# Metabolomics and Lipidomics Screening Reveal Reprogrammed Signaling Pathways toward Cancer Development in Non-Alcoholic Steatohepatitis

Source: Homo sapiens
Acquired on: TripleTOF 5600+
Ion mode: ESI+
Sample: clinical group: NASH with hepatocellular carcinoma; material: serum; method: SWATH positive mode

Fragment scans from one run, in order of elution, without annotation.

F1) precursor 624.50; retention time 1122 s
'221.083','10'
'341.306','15'
'355.066','41'
'356.070','15'
'357.062','9'
'401.343','15'
'429.336','14'
'447.355','11'
'512.304','14'
'601.361','11'
'601.456','9'
'603.330','10'
'603.403','19'
'604.347','8'
'605.102','12'
'605.355','23'
'606.358','15'
'607.378','10'
'609.320','8'
'609.385','12'
'610.189','49'
'610.450','10'
'611.189','35'
'611.389','8'
'612.186','29'
'613.188','13'
'613.324','12'
'614.193','9'
'615.420','9'
'616.176','42'
'617.177','14'
'617.378','12'
'619.386','21'
'620.429','100'
'621.429','51'
'622.437','17'

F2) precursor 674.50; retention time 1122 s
'177.109','14'
'184.072','28'
'341.013','19'
'355.072','17'
'381.111','20'
'391.345','15'
'409.348','15'
'429.086','25'
'489.300','18'
'583.419','19'
'585.375','76'
'586.377','20'
'599.287','22'
'616.166','26'
'633.404','17'
'652.403','17'
'653.297','17'
'653.410','15'
'654.423','22'
'655.310','78'
'655.417','14'
'656.325','51'
'657.318','15'
'657.404','14'
'658.379','39'
'659.406','29'
'661.348','40'
'661.421','16'
'662.328','20'
'662.444','22'
'663.410','35'
'664.462','100'
'665.401','14'
'665.465','26'
'666.418','21'
'670.433','19'

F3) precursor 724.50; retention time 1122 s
'184.072','100'
'381.108','21'
'391.344','17'
'392.340','19'
'437.203','20'
'585.376','26'
'586.381','32'
'587.393','23'
'595.272','17'
'623.337','21'
'644.501','26'
'700.384','25'
'701.381','25'
'701.562','35'
'702.393','17'
'703.577','28'
'704.417','16'
'704.543','19'
'707.450','19'
'708.388','18'
'708.485','58'
'709.440','33'
'709.495','26'
'710.454','26'
'712.437','16'
'717.339','20'
'717.561','19'
'718.455','21'
'718.552','21'
'719.460','34'
'720.522','20'
'721.301','15'
'721.413','17'
'722.311','22'
'722.449','24'
'722.525','23'

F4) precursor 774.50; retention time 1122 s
'184.072','100'
'399.245','24'
'421.225','49'
'422.242','11'
'426.149','11'
'437.205','79'
'438.211','17'
'503.105','12'
'752.510','27'
'753.460','16'
'753.527','18'
'756.547','59'
'757.560','18'
'758.223','46'
'758.534','14'
'759.237','27'
'760.222','26'
'760.435','18'
'761.213','14'
'762.427','13'
'762.528','13'
'763.422','17'
'764.494','18'
'765.542','21'
'768.484','16'
'768.551','12'
'769.277','11'
'771.398','13'
'771.534','16'

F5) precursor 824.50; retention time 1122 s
'184.075','18'
'399.247','37'
'400.252','8'
'421.231','45'
'422.240','9'
'425.161','6'
'437.207','92'
'438.215','22'
'439.206','8'
'800.564','11'
'801.516','7'
'803.457','8'
'804.567','19'
'805.480','6'
'805.535','6'
'806.570','100'
'807.460','10'
'807.561','49'
'808.574','18'
'809.357','6'
'809.573','7'
'810.709','6'
'811.388','9'
'812.548','10'
'813.552','6'
'814.622','7'
'816.510','6'
'817.470','6'
'818.471','7'
'819.487','11'
'820.519','51'
'821.517','34'
'822.524','23'

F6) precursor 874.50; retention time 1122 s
'399.251','26'
'421.228','31'
'437.205','57'
'547.330','23'
'599.509','39'
'603.523','31'
'604.467','38'
'660.424','26'
'673.428','23'
'678.392','45'
'850.781','51'
'851.487','100'
'852.484','29'
'852.532','40'
'853.469','48'
'854.535','29'
'856.465','31'
'856.548','35'
'856.670','24'
'857.572','29'
'859.469','55'
'860.558','35'
'861.468','24'
'862.473','32'
'862.614','73'
'862.945','29'
'863.584','31'
'865.483','40'
'866.435','26'
'867.535','26'
'869.473','44'
'870.538','44'
'872.539','29'
'872.867','29'

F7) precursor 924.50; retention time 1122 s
'548.320','29'
'627.531','34'
'692.396','28'
'694.369','28'
'752.342','33'
'754.339','19'
'810.311','29'
'828.260','25'
'830.264','25'
'845.539','31'
'900.625','24'
'902.635','37'
'903.387','21'
'904.596','24'
'905.495','69'
'906.275','34'
'906.491','38'
'906.819','24'
'907.264','20'
'907.486','30'
'909.381','30'
'909.785','24'
'913.339','24'
'913.469','21'
'913.547','43'
'914.297','41'
'915.540','37'
'918.430','27'
'918.599','100'
'919.614','43'
'921.460','32'
'921.557','28'
'921.989','37'
'922.194','34'
'922.463','24'
'922.562','31'

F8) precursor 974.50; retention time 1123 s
'530.298','22'
'562.492','35'
'617.191','24'
'780.282','35'
'848.242','36'
'898.210','23'
'916.203','27'
'951.490','26'
'952.518','26'
'952.578','26'
'953.320','52'
'953.481','47'
'953.601','34'
'954.376','30'
'955.499','24'
'956.176','34'
'957.451','24'
'957.603','30'
'958.376','30'
'959.477','82'
'960.462','59'
'962.061','39'
'962.398','30'
'962.556','34'
'962.620','100'
'963.648','74'
'964.191','39'
'964.309','24'
'964.638','56'
'965.493','26'
'966.319','24'
'966.569','26'
'967.518','26'
'971.449','33'
'971.955','35'

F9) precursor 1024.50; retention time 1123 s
'112.896','30'
'437.197','33'
'519.305','30'
'605.120','43'
'616.178','44'
'930.200','97'
'1002.485','68'
'1003.168','35'
'1003.260','47'
'1003.381','29'
'1004.543','41'
'1004.634','29'
'1005.625','35'
'1005.679','29'
'1006.644','100'
'1007.389','29'
'1007.497','53'
'1008.712','98'
'1009.475','41'
'1010.084','29'
'1010.639','59'
'1012.577','35'
'1014.362','30'
'1014.596','30'
'1016.585','56'
'1017.359','78'
'1018.197','35'
'1018.459','45'
'1018.606','54'
'1020.740','45'
'1021.174','30'
'1022.598','42'

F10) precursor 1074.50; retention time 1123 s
'112.892','29'
'546.332','37'
'548.314','34'
'928.178','25'
'942.214','68'
'944.151','43'
'1051.340','45'
'1052.685','48'
'1052.906','42'
'1053.558','45'
'1055.401','45'
'1055.538','27'
'1055.735','54'
'1056.624','27'
'1056.672','30'
'1057.529','42'
'1058.720','57'
'1061.627','66'
'1062.525','30'
'1062.709','54'
'1063.969','36'
'1064.597','30'
'1065.547','48'
'1066.537','27'
'1067.555','27'
'1068.476','60'
'1068.539','45'
'1068.647','36'
'1068.786','54'
'1068.976','27'
'1069.482','42'
'1069.612','48'
'1070.631','100'
'1070.832','36'
'1071.572','33'
'1071.770','54'

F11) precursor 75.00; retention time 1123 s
'53.003','14'
'53.040','5'
'55.055','4'
'56.049','4'
'59.050','100'
'60.053','8'
'60.081','6'
'61.040','4'
'69.045','16'
'70.066','7'
'73.045','3'

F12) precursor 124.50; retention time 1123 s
'51.021','8'
'55.053','7'
'58.064','100'
'59.049','62'
'59.072','27'
'61.028','6'
'61.063','9'
'65.038','35'
'67.052','10'
'69.069','9'
'70.063','10'
'72.080','14'
'73.064','34'
'77.037','16'
'78.033','6'
'79.053','12'
'85.067','7'
'91.054','9'
'92.051','6'
'93.055','22'
'100.072','8'
'103.050','11'
'104.057','6'
'106.065','7'
'107.081','7'
'108.081','17'
'109.010','16'
'114.090','10'
'115.055','9'
'117.065','6'
'118.085','95'
'119.088','15'
'120.081','6'
'121.029','12'
'121.093','6'
'122.090','16'

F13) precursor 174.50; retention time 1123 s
'55.052','10'
'59.050','10'
'73.065','12'
'77.038','19'
'91.053','14'
'93.068','10'
'102.092','18'
'105.035','28'
'105.069','11'
'109.069','10'
'117.064','17'
'133.065','21'
'133.101','9'
'135.044','29'
'135.113','17'
'145.080','16'
'146.079','14'
'149.022','64'
'149.105','10'
'150.026','15'
'152.143','9'
'157.091','14'
'158.094','24'
'158.154','100'
'159.077','10'
'159.157','15'
'161.098','25'
'162.113','23'
'163.038','25'
'163.076','24'
'163.119','13'
'165.086','10'
'167.110','16'
'170.095','11'
'171.143','18'
'172.099','16'

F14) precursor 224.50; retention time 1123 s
'69.070','20'
'77.040','15'
'79.055','15'
'81.072','22'
'91.054','20'
'93.070','18'
'105.069','15'
'115.054','15'
'119.087','22'
'121.030','16'
'121.064','25'
'128.062','17'
'129.073','15'
'141.004','14'
'145.101','17'
'146.073','22'
'149.024','100'
'151.113','34'
'158.028','16'
'159.066','27'
'161.099','83'
'163.100','19'
'165.057','22'
'173.078','14'
'175.147','18'
'177.059','17'
'178.128','15'
'203.108','31'
'205.157','99'
'206.161','14'
'211.109','19'
'217.107','22'
'217.181','25'
'219.176','34'
'220.183','21'
'222.117','24'

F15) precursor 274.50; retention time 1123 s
'57.071','5'
'121.029','4'
'149.024','100'
'150.027','11'
'161.098','5'
'205.087','6'
'256.300','10'
'270.315','6'

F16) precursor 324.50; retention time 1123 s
'91.054','7'
'95.085','7'
'105.035','26'
'112.896','6'
'119.086','6'
'121.102','4'
'131.086','7'
'133.096','6'
'147.079','24'
'151.083','4'
'163.076','100'
'164.080','11'
'175.112','6'
'197.928','5'
'263.240','6'
'277.220','6'
'279.234','12'
'281.243','6'
'291.238','5'
'295.228','6'
'301.146','6'
'303.227','6'
'304.301','19'
'305.255','6'
'305.304','5'
'307.229','9'
'308.292','4'
'311.254','4'
'312.322','5'
'313.165','4'
'313.245','11'
'314.343','5'
'317.211','14'
'318.212','4'
'319.265','4'
'321.239','6'

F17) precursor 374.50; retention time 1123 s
'57.070','8'
'83.085','5'
'85.029','9'
'101.096','10'
'105.034','12'
'143.009','5'
'149.024','7'
'163.076','100'
'164.079','13'
'193.101','4'
'199.074','55'
'200.077','4'
'243.099','4'
'257.074','14'
'271.154','3'
'299.163','75'
'300.167','17'
'301.254','10'
'317.243','4'
'319.269','4'
'329.250','17'
'335.282','4'
'341.271','6'
'343.154','5'
'347.258','14'
'348.266','4'
'355.288','6'
'365.138','17'
'365.275','5'
'366.143','4'

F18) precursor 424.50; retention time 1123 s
'85.028','18'
'133.090','6'
'199.070','13'
'200.077','7'
'223.167','6'
'271.155','6'
'299.159','14'
'300.163','14'
'315.179','7'
'341.271','9'
'355.262','6'
'383.283','13'
'385.309','7'
'391.282','19'
'399.251','37'
'400.253','18'
'400.340','100'
'401.257','22'
'401.344','59'
'402.345','14'
'403.216','24'
'403.305','8'
'405.264','6'
'405.320','6'
'406.250','6'
'408.284','7'
'409.188','6'
'409.296','12'
'410.298','21'
'411.247','12'
'411.321','8'
'413.265','6'
'417.291','8'
'419.316','6'
'421.231','45'
'422.236','9'

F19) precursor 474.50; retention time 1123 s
'59.061','42'
'184.074','34'
'277.215','28'
'341.018','72'
'343.018','31'
'399.290','36'
'401.308','64'
'411.326','32'
'417.299','34'
'419.318','38'
'425.301','30'
'427.325','38'
'429.096','40'
'431.341','42'
'435.316','34'
'437.336','28'
'443.320','34'
'445.122','50'
'445.329','67'
'447.122','28'
'447.350','61'
'449.337','29'
'450.354','34'
'452.336','34'
'457.301','97'
'459.306','35'
'461.321','87'
'462.326','28'
'463.338','100'
'464.309','51'
'465.264','57'
'465.362','91'
'466.264','31'
'466.367','35'
'471.337','55'
'472.346','36'

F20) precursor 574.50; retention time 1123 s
'464.284','15'
'489.321','12'
'512.420','12'
'535.393','12'
'550.384','20'
'550.627','13'
'551.385','16'
'551.627','12'
'553.330','58'
'554.341','28'
'555.341','22'
'556.308','12'
'556.435','14'
'557.383','17'
'559.301','17'
'559.377','36'
'560.323','16'
'560.430','19'
'561.318','39'
'561.497','12'
'562.328','23'
'563.339','37'
'564.349','13'
'564.435','14'
'565.338','36'
'566.348','14'
'566.460','14'
'567.147','46'
'567.296','15'
'568.148','16'
'568.396','13'
'569.141','30'
'569.320','100'
'570.322','48'
'571.336','51'
'572.337','20'

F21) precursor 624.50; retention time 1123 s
'221.083','13'
'281.053','9'
'341.309','11'
'355.068','41'
'356.074','18'
'357.072','11'
'401.344','11'
'429.337','29'
'447.348','15'
'448.341','8'
'556.439','8'
'603.349','8'
'603.407','10'
'605.100','10'
'605.360','13'
'606.357','9'
'607.239','9'
'607.362','17'
'608.438','11'
'609.297','10'
'609.376','9'
'610.181','66'
'610.434','12'
'611.179','38'
'612.181','28'
'613.186','14'
'613.334','12'
'615.408','11'
'616.176','37'
'617.178','24'
'617.372','16'
'619.392','27'
'620.428','100'
'621.350','9'
'621.428','37'
'622.442','19'

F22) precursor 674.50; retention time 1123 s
'184.073','68'
'341.022','48'
'355.070','44'
'381.112','28'
'429.094','31'
'431.090','28'
'489.314','24'
'585.390','80'
'600.466','28'
'616.179','83'
'627.410','23'
'636.431','23'
'651.431','22'
'652.420','29'
'653.454','22'
'654.140','24'
'654.378','25'
'655.317','100'
'656.329','45'
'658.396','67'
'659.391','59'
'660.370','28'
'661.345','70'
'661.404','26'
'662.354','29'
'662.428','31'
'663.437','71'
'664.455','75'
'665.454','69'
'666.427','64'
'669.399','30'
'671.294','33'

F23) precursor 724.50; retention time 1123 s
'184.073','100'
'381.109','23'
'423.330','17'
'437.207','21'
'467.374','20'
'585.367','34'
'586.377','27'
'607.364','24'
'623.343','29'
'683.345','28'
'700.383','17'
'701.382','39'
'701.552','24'
'702.408','17'
'703.583','17'
'705.271','18'
'705.364','20'
'705.546','22'
'706.142','17'
'706.416','20'
'708.107','18'
'708.500','31'
'709.410','28'
'710.399','17'
'714.306','33'
'715.326','21'
'715.444','17'
'717.432','26'
'718.547','26'
'719.546','22'
'720.419','21'
'720.526','19'
'722.401','16'

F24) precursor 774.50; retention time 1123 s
'184.072','100'
'399.243','12'
'421.232','30'
'422.234','11'
'437.206','52'
'438.211','13'
'575.471','12'
'688.523','12'
'751.580','12'
'752.283','13'
'752.519','24'
'753.507','35'
'754.538','15'
'755.371','13'
'756.539','67'
'757.541','26'
'758.220','36'
'758.425','10'
'758.560','30'
'759.226','38'
'760.216','15'
'760.588','11'
'761.231','19'
'762.472','10'
'764.408','10'
'765.421','10'
'765.486','11'
'767.421','13'
'768.540','12'
'769.274','13'
'769.374','10'
'769.498','12'
'770.529','21'

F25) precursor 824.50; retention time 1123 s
'184.072','22'
'399.254','39'
'400.253','9'
'409.202','6'
'421.233','49'
'422.246','11'
'437.211','100'
'438.211','23'
'439.210','12'
'761.449','7'
'762.425','6'
'800.570','6'
'804.549','17'
'805.460','8'
'805.528','12'
'806.567','86'
'807.448','9'
'807.566','34'
'808.373','6'
'808.572','17'
'809.361','7'
'809.552','5'
'810.525','8'
'811.410','6'
'812.521','20'
'813.327','10'
'813.538','7'
'815.696','6'
'816.529','6'
'817.480','9'
'818.486','9'
'819.486','12'
'820.515','39'
'821.540','14'
'822.526','10'

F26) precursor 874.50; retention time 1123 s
'227.199','29'
'421.231','25'
'437.202','51'
'540.507','31'
'560.491','25'
'660.403','23'
'680.387','25'
'734.320','23'
'776.565','41'
'850.579','31'
'851.491','100'
'852.480','57'
'853.464','48'
'854.459','24'
'854.541','26'
'855.502','25'
'857.415','39'
'857.572','53'
'858.554','25'
'860.496','36'
'861.460','24'
'862.495','46'
'862.611','50'
'863.043','22'
'863.355','25'
'863.489','24'
'863.593','22'
'864.355','22'
'864.525','24'
'865.512','31'
'866.505','42'
'868.553','29'
'869.252','28'
'870.565','24'
'871.542','52'
'872.618','22'

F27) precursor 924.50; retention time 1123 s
'437.214','56'
'521.328','35'
'526.535','32'
'546.334','36'
'620.442','37'
'628.525','56'
'674.411','34'
'692.392','54'
'694.390','41'
'766.321','38'
'826.271','47'
'864.253','46'
'884.283','36'
'900.986','73'
'901.430','36'
'901.584','39'
'902.501','42'
'903.413','31'
'903.568','41'
'905.468','49'
'905.664','31'
'906.262','55'
'906.550','36'
'909.598','31'
'911.400','36'
'912.629','36'
'913.440','42'
'916.464','37'
'916.682','42'
'917.570','73'
'918.474','42'
'918.600','87'
'919.467','47'
'919.609','100'
'920.693','37'
'922.005','32'

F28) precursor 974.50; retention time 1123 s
'589.141','57'
'604.486','30'
'660.401','31'
'900.163','92'
'950.610','39'
'950.951','94'
'953.368','30'
'954.625','42'
'954.786','37'
'955.619','32'
'956.164','60'
'957.428','47'
'958.547','35'
'959.462','50'
'960.151','30'
'960.506','94'
'960.675','32'
'961.375','45'
'962.568','52'
'962.630','82'
'963.471','79'
'963.639','67'
'964.494','42'
'965.488','100'
'965.624','55'
'966.538','35'
'966.622','35'
'969.473','30'
'969.710','30'
'970.459','40'
'971.602','47'
'972.138','60'
'972.395','30'
'972.578','45'
'972.686','30'

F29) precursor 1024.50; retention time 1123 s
'545.343','41'
'546.340','76'
'607.087','60'
'690.396','36'
'902.185','55'
'964.125','43'
'1000.466','55'
'1001.384','48'
'1002.399','95'
'1003.354','44'
'1003.508','59'
'1003.653','84'
'1004.880','58'
'1005.511','37'
'1006.617','62'
'1008.586','37'
'1009.519','37'
'1009.627','37'
'1010.990','66'
'1011.368','66'
'1011.683','37'
'1013.300','37'
'1014.664','100'
'1016.621','88'
'1017.589','59'
'1018.369','56'
'1018.558','45'
'1019.366','44'
'1020.984','37'
'1021.548','59'
'1022.516','48'
'1022.682','37'

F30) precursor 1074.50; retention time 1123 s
'534.273','38'
'536.308','43'
'546.343','74'
'586.333','40'
'1050.822','34'
'1052.683','76'
'1053.407','61'
'1054.634','38'
'1054.691','57'
'1056.373','65'
'1056.546','61'
'1057.720','84'
'1057.775','42'
'1060.606','61'
'1061.531','38'
'1062.541','46'
'1064.652','38'
'1065.251','31'
'1065.464','31'
'1065.593','38'
'1066.515','38'
'1066.657','53'
'1067.484','31'
'1067.576','58'
'1068.568','61'
'1070.637','100'
'1071.574','54'
'1071.770','69'
'1072.630','62'

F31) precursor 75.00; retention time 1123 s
'53.002','17'
'53.038','6'
'56.057','3'
'58.029','4'
'59.050','100'
'60.052','15'
'60.080','5'
'61.027','4'
'61.040','5'
'65.039','5'
'69.044','15'
'70.066','3'
'72.080','3'

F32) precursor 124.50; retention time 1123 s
'53.004','5'
'55.054','8'
'56.049','5'
'57.032','6'
'57.069','6'
'58.066','63'
'59.050','40'
'59.073','23'
'60.046','6'
'61.029','4'
'65.040','17'
'69.040','5'
'69.072','4'
'70.064','8'
'72.080','17'
'73.064','23'
'77.040','9'
'79.055','8'
'91.055','20'
'93.036','5'
'93.065','10'
'95.089','5'
'100.079','4'
'105.073','5'
'106.067','8'
'107.073','9'
'108.084','13'
'109.010','8'
'109.079','7'
'114.092','11'
'117.072','5'
'118.087','100'
'119.090','16'
'121.035','13'
'121.091','6'
'122.095','9'

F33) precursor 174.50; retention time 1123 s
'59.049','15'
'69.071','10'
'77.039','12'
'91.055','13'
'93.071','12'
'102.091','11'
'105.035','36'
'105.072','13'
'107.051','11'
'107.078','9'
'117.067','10'
'121.030','10'
'121.066','9'
'129.072','8'
'131.088','9'
'133.066','17'
'135.044','27'
'135.102','20'
'141.074','9'
'146.077','11'
'149.025','57'
'151.120','11'
'152.144','12'
'155.080','9'
'157.092','18'
'158.098','13'
'158.155','100'
'161.099','18'
'162.116','29'
'163.040','10'
'163.077','9'
'163.123','13'
'164.142','10'
'165.085','9'
'170.095','10'
'171.150','9'

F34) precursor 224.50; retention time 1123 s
'57.070','13'
'67.053','17'
'69.071','16'
'73.066','12'
'77.039','13'
'91.054','12'
'93.069','13'
'95.085','17'
'105.036','14'
'119.087','20'
'129.069','14'
'131.086','14'
'133.100','17'
'141.003','13'
'145.102','24'
'149.025','83'
'151.112','36'
'155.074','15'
'158.029','14'
'159.065','28'
'161.097','40'
'162.110','14'
'165.060','27'
'177.132','22'
'203.110','29'
'205.086','18'
'205.161','100'
'206.165','15'
'207.166','18'
'211.169','14'
'212.152','14'
'217.107','21'
'219.067','12'
'219.176','16'
'220.183','42'
'222.113','15'

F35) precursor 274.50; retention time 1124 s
'57.069','4'
'121.028','4'
'149.023','100'
'150.026','11'
'161.100','3'
'201.044','4'
'205.086','6'
'235.170','5'
'253.219','3'
'256.299','7'
'270.317','7'

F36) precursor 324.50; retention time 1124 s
'69.069','4'
'81.067','4'
'91.053','5'
'95.084','4'
'105.032','23'
'111.116','4'
'112.893','7'
'131.084','7'
'133.099','5'
'147.078','22'
'148.083','4'
'163.074','100'
'164.078','10'
'183.105','4'
'199.166','4'
'212.236','6'
'263.236','5'
'277.216','5'
'279.229','12'
'291.234','4'
'293.205','4'
'295.222','4'
'304.298','23'
'305.205','5'
'305.302','6'
'307.242','5'
'309.192','5'
'313.238','7'
'314.232','4'
'314.334','4'
'315.171','4'
'317.110','4'
'317.204','20'
'318.221','5'
'321.235','8'
'322.223','5'

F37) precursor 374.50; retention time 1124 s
'55.054','4'
'57.070','8'
'83.085','3'
'85.028','8'
'98.985','3'
'101.096','10'
'105.034','15'
'143.011','5'
'149.024','7'
'163.076','100'
'164.079','19'
'199.074','58'
'200.078','4'
'227.127','4'
'243.099','3'
'257.076','13'
'259.242','3'
'299.163','71'
'300.167','15'
'301.251','6'
'319.263','5'
'329.246','17'
'330.255','3'
'341.271','6'
'343.158','10'
'347.257','13'
'348.265','3'
'355.285','7'
'357.288','3'
'363.255','4'
'365.139','14'
'365.267','4'
'366.139','5'
'367.233','3'

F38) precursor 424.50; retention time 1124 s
'85.029','23'
'133.097','7'
'199.074','18'
'200.075','7'
'223.166','6'
'271.155','8'
'299.161','22'
'300.165','17'
'321.148','6'
'329.249','7'
'341.268','9'
'355.262','8'
'365.272','7'
'373.280','9'
'383.291','6'
'391.288','17'
'399.249','38'
'400.342','100'
'401.267','20'
'401.343','60'
'402.338','21'
'403.226','28'
'404.227','8'
'405.241','9'
'406.270','7'
'407.280','6'
'408.290','8'
'409.198','7'
'409.282','13'
'410.302','14'
'411.252','15'
'411.316','7'
'417.303','8'
'419.310','8'
'421.234','52'
'422.241','11'

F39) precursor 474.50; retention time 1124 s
'147.067','25'
'184.074','35'
'277.216','22'
'279.234','23'
'341.019','37'
'399.289','22'
'409.304','21'
'417.300','23'
'419.318','29'
'427.317','26'
'429.091','40'
'429.340','30'
'430.089','22'
'435.318','40'
'437.326','26'
'443.321','32'
'445.122','48'
'445.336','44'
'447.123','22'
'447.346','50'
'451.293','26'
'452.323','25'
'457.299','35'
'459.303','34'
'461.325','77'
'462.323','38'
'463.341','67'
'464.319','56'
'465.255','30'
'465.353','100'
'466.284','22'
'467.262','36'
'469.241','24'
'471.330','42'
'472.339','23'

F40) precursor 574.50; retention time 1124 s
'464.282','15'
'512.421','17'
'517.353','13'
'527.257','14'
'535.406','16'
'550.378','13'
'550.629','13'
'551.386','21'
'551.625','14'
'553.339','74'
'554.342','25'
'555.350','23'
'557.269','14'
'557.367','14'
'558.422','11'
'559.311','19'
'559.381','25'
'560.319','18'
'560.425','35'
'561.323','29'
'562.329','19'
'563.338','44'
'564.343','16'
'564.439','15'
'565.348','33'
'567.142','49'
'567.307','12'
'568.143','13'
'569.139','26'
'569.321','100'
'569.431','13'
'570.333','46'
'571.339','35'
'572.348','22'
